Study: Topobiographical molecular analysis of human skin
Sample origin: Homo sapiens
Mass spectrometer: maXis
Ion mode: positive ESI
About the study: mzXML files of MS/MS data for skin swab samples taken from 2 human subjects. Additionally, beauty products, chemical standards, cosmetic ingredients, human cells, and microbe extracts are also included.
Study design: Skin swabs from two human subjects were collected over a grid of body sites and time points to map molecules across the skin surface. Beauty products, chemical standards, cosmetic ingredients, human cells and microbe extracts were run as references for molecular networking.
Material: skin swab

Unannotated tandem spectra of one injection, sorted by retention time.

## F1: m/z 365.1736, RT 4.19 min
167.0732	100
363.1868	91
263.1494	64
134.0246	61
91.0536	59
149.0971	57
114.0865	55
125.0941	55
175.0847	55
184.0734	55
246.0870	55
305.1683	55
108.0194	52
211.0788	52
211.1349	52
223.1456	52
275.2048	52
123.0784	50

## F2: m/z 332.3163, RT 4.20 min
149.0590	100
150.0651	13
105.0318	11
314.2687	9
296.2588	8
225.1165	6
230.1209	6
250.0671	6
106.0387	6
199.1156	5
105.0704	5
247.0798	5
95.0521	5
115.0569	5
116.0592	5
151.0637	5
177.1242	5
221.0731	5

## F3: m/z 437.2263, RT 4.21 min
377.1557	100
435.2699	32
317.1318	31
378.1578	20
235.1327	13
105.0679	10
236.1322	10
419.2400	9
318.1356	8
155.1057	6
277.1474	6
421.2780	6
208.0766	6
142.0782	5
247.0328	5
141.0694	5
163.0693	5
183.1035	5

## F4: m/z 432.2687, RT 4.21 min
235.1326	100
295.1531	92
296.1593	21
181.0484	14
236.1378	13
175.1086	11
415.2279	11
225.1088	10
313.1277	9
133.1012	8
227.1259	8
235.7709	8
285.1413	8
379.1902	8
277.1606	7
395.1917	7
105.0702	7
413.2120	7

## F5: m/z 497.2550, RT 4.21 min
261.1094	100
259.0935	28
262.1118	22
117.0694	7
261.1550	7
260.0979	6
131.0854	6
337.1115	6
495.2326	6
487.7699	6
305.1785	5
358.0805	5
381.1960	5
381.1261	5
497.2589	5
144.0950	5
188.0844	4
295.1585	4

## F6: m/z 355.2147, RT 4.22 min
235.1320	100
236.1365	22
175.1116	19
133.1003	14
353.2310	12
355.2192	11
119.0850	9
251.0677	8
232.1260	8
346.1573	8
337.2108	7
129.0967	7
287.0783	7
316.1359	7
135.0808	7
297.0676	7
321.2052	7
225.0907	6

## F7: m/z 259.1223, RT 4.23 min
164.0748	100
207.1410	60
125.0968	58
137.0962	58
163.0779	45
105.0398	39
151.9018	39
227.1625	39
206.0853	38
225.0936	38
245.1005	36
109.0321	34
209.1218	34
236.0992	34
240.1086	34
157.0913	32
215.1798	32
149.1285	31

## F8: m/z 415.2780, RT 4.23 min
227.1264	100
189.1126	63
171.1003	53
125.0958	40
397.2221	31
261.1098	25
228.1282	22
398.2264	17
361.2331	14
126.0985	14
135.0782	13
245.1382	10
188.1307	9
143.1067	8
235.1332	8
154.0955	8
220.0837	8
344.2364	8

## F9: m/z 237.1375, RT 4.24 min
163.0744	100
105.0327	39
115.0729	10
164.0766	7
210.0672	5
99.0790	5
197.0057	4
97.0688	4
109.1027	4
151.0503	4
235.1027	4
98.9722	4
144.0902	4
146.0586	4
149.0921	4
162.9917	4
200.1339	4
210.1437	4

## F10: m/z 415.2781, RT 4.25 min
171.1012	100
227.1282	89
189.1114	76
261.1112	76
397.2231	56
125.0961	52
213.1102	20
175.1120	17
262.1175	17
210.1150	17
379.2372	17
222.1237	16
228.1309	16
172.1046	16
241.1529	15
153.0882	14
259.0948	14
279.1125	14

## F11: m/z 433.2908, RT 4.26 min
245.1380	100
415.2325	37
227.1276	36
397.2225	23
416.2349	21
171.1020	11
189.1112	8
397.2651	7
255.2053	7
228.1346	6
398.2274	6
231.1228	6
246.1465	6
286.1427	5
345.2111	5
190.1350	5
173.0622	5
187.0742	5

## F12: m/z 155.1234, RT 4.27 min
109.1006	100
137.0954	23
110.1026	11
99.0429	8
107.0829	7
119.0867	6
95.0854	5
95.0500	5
109.0635	5
113.0591	5
138.0945	5
120.0882	4
104.0559	4
91.0542	3
134.9838	3
112.0906	3
123.0387	3
117.0712	3

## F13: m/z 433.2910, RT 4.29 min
415.2319	100
227.1281	94
245.1380	68
397.2222	30
416.2364	14
171.1010	13
228.1322	13
398.2234	11
246.1394	11
125.0947	10
189.1109	10
417.2346	6
126.0980	4
107.0869	3
229.1265	3
135.0821	3
91.0564	3
97.1034	2

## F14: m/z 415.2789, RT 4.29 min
227.1273	100
171.0997	43
189.1126	28
125.0958	26
397.2220	23
279.2267	18
228.1333	12
235.1327	10
381.2229	9
172.1065	8
261.1068	7
399.2404	7
377.2261	7
153.0918	6
398.2261	6
119.0838	6
209.1126	6
252.2034	5

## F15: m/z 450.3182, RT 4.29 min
415.2325	100
245.1381	65
227.1278	62
397.2234	29
416.2347	19
97.1003	11
228.1288	9
417.2400	9
125.0963	7
398.2224	7
246.1412	7
189.1096	5
171.0993	4
135.0809	3
399.2271	3
107.0837	3
126.0996	3
245.0693	3

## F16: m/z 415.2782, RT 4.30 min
227.1278	100
171.0995	32
397.2202	27
189.1115	27
228.1287	13
125.0958	13
261.1074	11
153.0890	9
245.1392	8
398.2235	6
97.1021	6
379.2427	6
191.0712	5
211.0933	5
413.3139	5
126.0979	5
365.2269	5
235.1319	5

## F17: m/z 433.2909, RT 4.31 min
415.2319	100
227.1280	73
245.1383	53
397.2210	26
416.2368	16
228.1303	13
125.0958	10
398.2253	9
246.1417	7
171.1008	6
189.1118	4
417.2368	4
97.1013	3

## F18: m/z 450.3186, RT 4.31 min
227.1276	100
415.2316	99
245.1377	59
416.2377	37
397.2229	32
228.1308	19
246.1420	16
125.0957	14
398.2203	9
107.0841	9
417.2374	9
97.1012	8
245.0708	7
448.2405	7
189.1085	7
241.1418	7
433.2095	6
375.1957	5

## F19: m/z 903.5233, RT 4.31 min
471.1891	100
472.1931	42
245.0719	30
301.0944	27
263.0811	19
121.0642	16
455.2274	16
283.0819	15
227.0610	15
153.0707	12
177.0873	12
157.0965	11
201.1267	10
209.0497	10
245.1509	10
475.2670	10
302.0953	10
474.7686	9

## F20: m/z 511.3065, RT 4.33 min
363.2042	100
509.2347	55
345.1981	55
183.0677	44
237.0995	39
228.0687	38
138.0689	36
509.3109	35
201.0798	33
272.1395	33
509.2751	33
255.1102	32
364.2148	32
219.0890	31
227.1269	31
381.2158	31
456.3786	28
489.3018	28

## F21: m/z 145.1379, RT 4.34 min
103.0752	100
115.0738	97
117.0906	63
127.1113	39
104.0783	30
109.0992	20
119.0860	16
99.0812	15
110.1020	15
122.0209	15
97.0650	14
143.1135	14
118.9623	14
125.0605	14
104.0070	11
118.0945	11

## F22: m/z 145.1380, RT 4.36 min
117.0913	100
109.1019	58
143.1039	57
103.0734	52
127.1146	35
104.0084	32
115.0526	31
115.0720	30
101.0960	25
122.0219	25
125.0938	25

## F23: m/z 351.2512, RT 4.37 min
277.1277	100
349.1996	100
151.0967	95
219.0645	85
247.1110	70
249.0494	68
349.2416	68
121.0991	65
125.0582	65
153.0878	65
307.2173	63
118.0705	58
208.1255	58
245.1366	58
193.0936	55
194.0894	55
208.0796	55
333.2302	55

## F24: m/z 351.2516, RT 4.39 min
349.2002	100
333.2011	20
123.0850	16
235.1882	15
291.1995	15
305.2307	15
276.1158	14
340.1909	13
109.0322	12
278.1248	12
317.1761	12
109.0716	12
139.0775	12
151.0919	12
175.1215	12
207.1371	12
208.1341	12
209.1449	12

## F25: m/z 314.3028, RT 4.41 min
149.0590	100
150.0620	36
105.0321	28
167.1040	12
277.1925	12
171.1010	12
106.0358	12
109.1013	11
133.0977	10
278.2487	9
281.2069	7
123.0828	7
279.2515	7
105.0052	7
109.0654	7
99.0851	6
104.9400	6
147.1143	6

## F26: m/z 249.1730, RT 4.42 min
247.1305	100
189.1220	18
135.1166	17
235.1089	14
179.0850	13
191.1892	13
155.0844	12
207.1400	12
121.0641	12
163.1086	12
187.0362	12
131.0855	11
157.0191	11
174.1599	11
218.0828	11
238.1183	11
244.1384	11
149.8165	11

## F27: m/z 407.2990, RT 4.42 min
387.2350	100
139.0507	43
369.2259	35
111.0804	27
121.0398	25
388.2467	23
389.2381	23
371.2417	22
249.1467	21
333.2011	21
240.1580	20
370.2248	20
189.1111	19
365.1275	19
179.1542	17
187.1150	17
121.1034	16
143.0825	16

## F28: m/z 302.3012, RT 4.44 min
266.2478	100
236.2344	29
267.2507	23
264.2292	8
183.1744	5
171.0983	5
283.2008	4
284.2611	4
248.2364	4
200.1998	4
254.2513	4
249.2204	4
198.0928	4
206.0854	4
237.2436	4
107.0750	3
119.0837	3
285.2591	3

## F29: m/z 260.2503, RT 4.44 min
106.0860	100
199.1691	49
242.2107	24
251.1056	12
113.9739	11
196.0637	11
161.0608	10
170.1219	10
136.9869	10
225.1521	10
169.0991	9
125.0604	9
161.0179	9
209.1564	9
95.0831	9
158.1047	9
213.1258	9
214.1632	9

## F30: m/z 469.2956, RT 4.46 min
261.1069	100
467.2756	56
467.2182	42
267.1573	37
183.1006	30
140.9572	29
314.1514	29
431.2168	29
139.0517	27
261.1549	27
325.1607	27
245.0650	26
249.0838	26
353.2549	26
168.1155	25
172.1376	25
218.1209	25
363.2268	25

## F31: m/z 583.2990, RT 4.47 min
581.3660	100
261.1098	56
245.1384	41
523.2099	41
267.1574	37
489.2071	35
581.2449	32
311.1783	31
581.3005	31
217.1552	30
265.1399	28
552.7131	27
563.5537	27
121.0677	26
129.0676	26
471.1623	26
91.0517	25
143.0695	25

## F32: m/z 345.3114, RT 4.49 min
163.0754	100
226.2155	80
105.0331	41
227.2190	18
164.0807	12
263.2067	9
106.0378	8
226.2857	6
125.0936	6
209.0559	6
104.9095	6
213.0998	6
264.0501	6
277.2172	6
288.0935	6
202.0243	5
211.1308	5
293.2156	5

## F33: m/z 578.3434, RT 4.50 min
337.1035	100
338.1078	48
261.1099	45
441.2122	38
201.1296	32
575.3288	31
365.1381	29
578.3361	25
321.1685	22
121.0647	21
143.0851	20
137.0638	17
523.3333	17
576.3158	15
523.3011	15
379.2105	14
315.1189	14
261.1454	13

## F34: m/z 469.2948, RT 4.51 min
261.1090	100
262.1066	95
209.1163	69
453.2629	64
451.2317	53
467.3032	52
467.2460	51
127.0753	47
227.1253	47
233.0761	45
249.1876	45
455.2776	42
194.1172	40
251.1309	40
458.1896	38
305.1718	35
336.7090	35
355.1710	35

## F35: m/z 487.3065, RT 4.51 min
469.2439	100
227.1280	62
299.1482	38
245.1404	36
470.2458	31
125.0961	20
228.1307	20
471.2541	15
246.1409	15
107.0864	14
261.1151	14
135.0786	12
243.1193	11
173.0989	9
198.1265	9
451.2339	9
485.2876	9
239.0950	9

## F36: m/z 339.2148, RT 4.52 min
337.1037	100
337.1626	8
149.0607	8
198.0929	6
183.0283	5
290.2301	5
173.9947	5
205.1589	5
225.1207	5
269.0977	5
285.1830	5
164.1182	5
175.1137	5
192.9942	5
261.0637	5
321.2221	5
149.0995	5
163.0754	5

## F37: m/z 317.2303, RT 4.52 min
149.0596	100
105.0338	30
150.0637	14
281.1670	11
213.0650	9
129.0543	9
156.0863	8
157.0840	8
289.1236	8
297.2151	8
106.0370	8
109.0634	7
125.1049	7
158.0673	7
254.1140	7
257.1688	7
271.1662	7
288.1575	7

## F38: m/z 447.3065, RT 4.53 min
429.2491	100
411.2378	49
227.1279	38
259.1544	33
241.1417	29
149.0198	26
245.1386	23
430.2474	23
149.0585	21
242.1484	18
281.0969	13
412.2436	12
105.0340	11
261.1536	11
237.0763	9
445.2245	9
193.0868	9
249.1448	8

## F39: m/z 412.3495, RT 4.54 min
379.2467	100
209.1162	54
393.2605	46
271.1563	36
353.2238	35
183.1392	34
361.2351	34
395.2354	33
410.2096	33
217.1589	29
380.2530	29
302.1195	28
139.0470	27
291.1927	27
95.0850	24
230.1601	23
341.2185	23
379.2843	23

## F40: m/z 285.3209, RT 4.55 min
240.2318	100
241.2352	16
283.1498	6
106.0871	5
113.0580	4
242.2378	4
183.1729	4
251.1465	4
129.0877	3
190.1377	3
199.0762	3
165.0874	3
227.0697	3
120.0838	3
166.9241	3
151.1506	3
255.2434	3
265.1624	3

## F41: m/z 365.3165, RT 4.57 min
262.2113	100
307.2683	65
126.0497	40
263.2150	32
292.1604	29
297.1808	29
91.0516	27
363.2132	27
273.1011	26
262.1312	24
208.1255	23
105.0317	22
133.1032	22
147.0817	22
325.1608	21
345.2407	21
229.1206	21
329.2064	21

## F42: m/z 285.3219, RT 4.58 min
240.2287	100
241.2353	35
209.1306	20
221.1470	13
224.1224	12
283.1490	12
191.1260	12
216.0704	12
265.1463	12
155.0844	11
95.0870	11
165.0875	11
179.0610	11
213.0591	11
187.9781	10
177.1215	10
210.0977	10
97.0610	9

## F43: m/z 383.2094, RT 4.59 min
323.1454	100
324.1467	55
121.1035	44
381.1903	41
203.1089	32
381.2238	32
324.1900	30
133.0688	29
228.0986	29
119.0859	28
264.1095	28
97.0650	26
195.0407	26
107.0874	24
197.0812	24
235.1317	24
275.1289	24
366.2228	24

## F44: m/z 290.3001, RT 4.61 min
288.2894	100
272.2570	14
254.2466	12
273.2637	4
106.0850	3
224.2339	3
255.2498	2
237.2205	2

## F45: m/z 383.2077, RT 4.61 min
121.1020	100
105.0694	84
125.0959	79
274.0942	79
177.0421	76
323.1405	76
295.1244	68
323.0867	68
163.0755	66
192.0616	66
110.0726	63
127.0690	63
249.1184	63
105.0337	61
291.2300	61
363.1094	61
381.2237	61
111.0781	58

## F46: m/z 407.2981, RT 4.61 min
139.0488	100
405.2617	78
373.2217	64
173.1302	59
387.2345	55
375.2146	53
94.0506	44
231.1400	44
237.1528	42
287.1501	42
191.0765	39
283.1807	39
211.9635	38
304.6682	38
349.2047	38
388.2177	38
135.0785	36
217.1562	36

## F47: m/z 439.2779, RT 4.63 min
289.1707	100
245.0777	90
283.0970	85
205.1246	73
303.0879	70
163.0704	67
437.2561	67
249.0900	65
275.1979	65
153.0975	62
329.1683	60
261.1438	58
283.1237	58
327.1678	58
200.0620	55
211.0584	55
269.1529	55
272.1785	55

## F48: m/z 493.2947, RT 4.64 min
491.2603	100
119.0852	57
491.3017	57
207.0969	56
455.2585	40
457.2747	40
458.1041	40
291.1926	39
490.2670	39
477.3187	37
491.3967	35
301.1594	34
341.1485	34
161.0961	33
399.2055	33
143.1038	32
214.1370	32
228.1285	32

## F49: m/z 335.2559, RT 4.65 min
106.0360	100
149.0582	91
150.0614	84
333.2035	80
100.0830	64
240.1258	62
157.1262	60
211.0917	56
315.7154	56
163.0730	53
209.0558	53
225.2190	53
263.2009	53
319.1916	53
333.1720	51
122.0373	49
151.0748	49
105.0704	47

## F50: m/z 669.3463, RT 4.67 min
337.1008	100
141.0716	98
293.2013	94
133.0986	82
131.0839	80
636.3834	73
167.0860	71
169.1003	71
667.2402	59
617.3635	57
105.0712	55
304.1791	55
210.1150	53
251.1340	53
310.1655	53
583.5270	53
168.0898	51
239.1471	51

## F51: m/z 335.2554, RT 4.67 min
149.0592	100
150.0640	81
301.1733	60
149.0922	37
199.0005	36
296.1192	36
105.0324	35
106.0755	35
151.0664	35
225.1236	35
135.1178	33
193.1598	33
105.0693	32
137.1312	32
157.0540	32
169.1242	32
196.1361	32
231.1112	31

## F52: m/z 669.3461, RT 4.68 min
667.3286	100
133.0642	88
111.0783	68
142.0760	65
353.1888	59
609.2529	58
169.1025	56
287.1728	56
385.1971	56
667.3674	50
385.1112	47
667.2754	47
306.1763	45
352.1424	45
105.0745	44
339.1893	44
513.3766	44
112.0758	42

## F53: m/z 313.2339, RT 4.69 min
149.0593	100
279.1967	48
105.0329	47
280.2608	37
250.2526	14
150.0623	13
153.0903	11
257.1862	10
275.2036	9
239.1287	8
145.0656	8
106.0694	8
258.1613	8
95.0889	7
251.1718	7
311.2162	7
212.2647	7
173.0911	7

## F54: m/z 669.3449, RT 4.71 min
316.2836	100
141.0685	51
637.3068	51
128.0627	50
113.0588	49
93.0673	46
169.0998	43
369.1632	41
369.2310	41
227.1401	38
298.2768	38
109.1007	37
288.2952	37
145.1040	35
539.9478	34
205.1191	33
313.1913	33
615.9960	33

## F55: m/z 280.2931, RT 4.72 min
193.0837	100
105.0297	90
106.0632	75
250.2474	73
248.2312	65
278.2468	65
278.1809	59
110.0602	53
136.0779	49
151.0724	49
183.1036	49
225.1147	49
261.1793	49
92.0561	47
111.0448	47
123.0100	47
155.0992	47
167.1117	47

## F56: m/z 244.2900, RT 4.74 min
200.0622	100
113.1307	89
161.1366	89
169.1276	89
203.1448	89
123.0828	85
157.0964	85
183.0551	85
192.0617	85
181.1021	81
211.1346	81
221.0968	81
227.0998	81
209.1133	78
143.1039	74
223.0255	74
230.0907	74
185.1539	70

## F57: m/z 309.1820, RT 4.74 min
229.0840	100
147.0447	92
121.0656	73
103.0528	66
131.0463	65
162.0694	63
235.0735	60
277.1215	60
307.1884	58
137.0599	56
185.0958	56
107.0487	55
178.0774	51
133.0638	49
191.1099	49
267.1036	48
161.0526	47
122.0350	46

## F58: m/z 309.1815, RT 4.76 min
235.0773	100
147.0430	96
267.1006	73
291.1940	67
277.1206	65
137.0597	60
141.0682	56
275.1981	56
163.0725	55
155.1049	54
307.1859	51
119.0490	49
289.1767	47
107.0483	44
131.0503	43
219.0767	43
195.1018	42
133.0586	41

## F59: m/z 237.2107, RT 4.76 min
163.0752	100
105.0333	65
164.0779	13
106.0340	12
147.1155	12
155.1067	9
123.1269	8
220.0603	8
161.1265	8
196.1000	8
134.0753	8
119.0885	7
148.1180	7
207.0542	7
107.0842	7
168.0744	7
185.0485	7
191.1700	7

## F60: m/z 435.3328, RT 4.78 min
433.2559	100
139.0495	34
163.0401	28
117.0746	27
183.0983	27
123.0564	26
125.0938	25
149.0959	25
213.0882	25
119.0881	24
121.0640	24
247.0237	24
261.1151	24
346.2465	24
383.2759	24
121.0475	23
199.0624	23
205.0834	23
